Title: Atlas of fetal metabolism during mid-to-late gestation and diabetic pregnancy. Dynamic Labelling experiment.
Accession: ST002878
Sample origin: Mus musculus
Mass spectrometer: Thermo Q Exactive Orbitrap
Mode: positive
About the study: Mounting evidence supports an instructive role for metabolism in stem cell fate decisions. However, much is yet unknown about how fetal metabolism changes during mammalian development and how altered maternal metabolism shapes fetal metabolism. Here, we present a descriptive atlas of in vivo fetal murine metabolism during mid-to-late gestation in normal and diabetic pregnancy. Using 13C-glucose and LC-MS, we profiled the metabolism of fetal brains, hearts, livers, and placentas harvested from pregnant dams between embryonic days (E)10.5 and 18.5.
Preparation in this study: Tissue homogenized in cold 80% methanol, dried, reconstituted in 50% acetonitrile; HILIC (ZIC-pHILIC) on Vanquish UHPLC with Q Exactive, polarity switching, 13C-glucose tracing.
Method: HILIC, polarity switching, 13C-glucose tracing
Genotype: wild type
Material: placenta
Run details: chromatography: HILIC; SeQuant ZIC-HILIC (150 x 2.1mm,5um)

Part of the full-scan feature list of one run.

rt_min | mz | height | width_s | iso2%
5.56 | 171.0894 | 1.5e4 | 26 | -
5.56 | 112.0759 | 1.3e4 | 33 | -
5.56 | 103.0506 | 1.3e4 | 13 | -
5.56 | 422.1827 | 1.2e4 | 20 | -
5.56 | 314.1459 | 1.0e4 | 40 | -
5.56 | 213.1595 | 8.9e3 | 37 | -
5.56 | 153.1021 | 8.5e3 | 30 | -
5.56 | 396.1676 | 8.4e3 | 30 | -
5.56 | 97.0652 | 7.5e3 | 56 | -
5.56 | 88.0397 | 7.1e3 | 29 | -
5.56 | 200.1280 | 6.4e3 | 30 | -
5.62 | 234.1332 | 1.3e5 | 16 | -
5.62 | 212.0864 | 8.2e4 | 53 | -
5.62 | 158.1175 | 5.0e4 | 50 | -
5.62 | 259.1282 | 3.3e4 | 16 | -
5.62 | 125.1073 | 2.8e4 | 59 | -
5.62 | 147.0474 | 2.6e4 | 13 | -
5.62 | 260.1963 | 2.3e4 | 19 | -
5.62 | 278.1229 | 2.0e4 | 13 | -
5.62 | 212.0768 | 1.7e4 | 43 | -
5.62 | 145.1051 | 1.4e4 | 16 | -
5.62 | 366.2096 | 1.4e4 | 56 | -
5.62 | 238.0739 | 1.1e4 | 13 | -
5.62 | 196.0635 | 1.0e4 | 16 | -
5.62 | 127.1117 | 9.2e3 | 33 | -
5.62 | 98.9845 | 9.1e3 | 16 | -
5.62 | 167.1066 | 7.6e3 | 33 | -
5.62 | 169.0858 | 6.8e3 | 30 | -
5.62 | 164.0916 | 6.7e3 | 27 | -
5.62 | 217.0813 | 6.2e3 | 27 | -
5.67 | 288.2024 | 4.4e4 | 20 | -
5.67 | 262.0905 | 4.2e4 | 16 | -
5.67 | 116.1435 | 2.8e4 | 13 | -
5.67 | 189.0730 | 2.1e4 | 13 | -
5.67 | 106.0866 | 1.9e4 | 56 | -
5.67 | 292.0349 | 1.8e4 | 30 | -
5.67 | 167.1543 | 1.7e4 | 16 | -
5.67 | 291.1004 | 1.5e4 | 13 | -
5.67 | 177.0868 | 1.5e4 | 19 | -
5.67 | 159.1126 | 1.4e4 | 37 | -
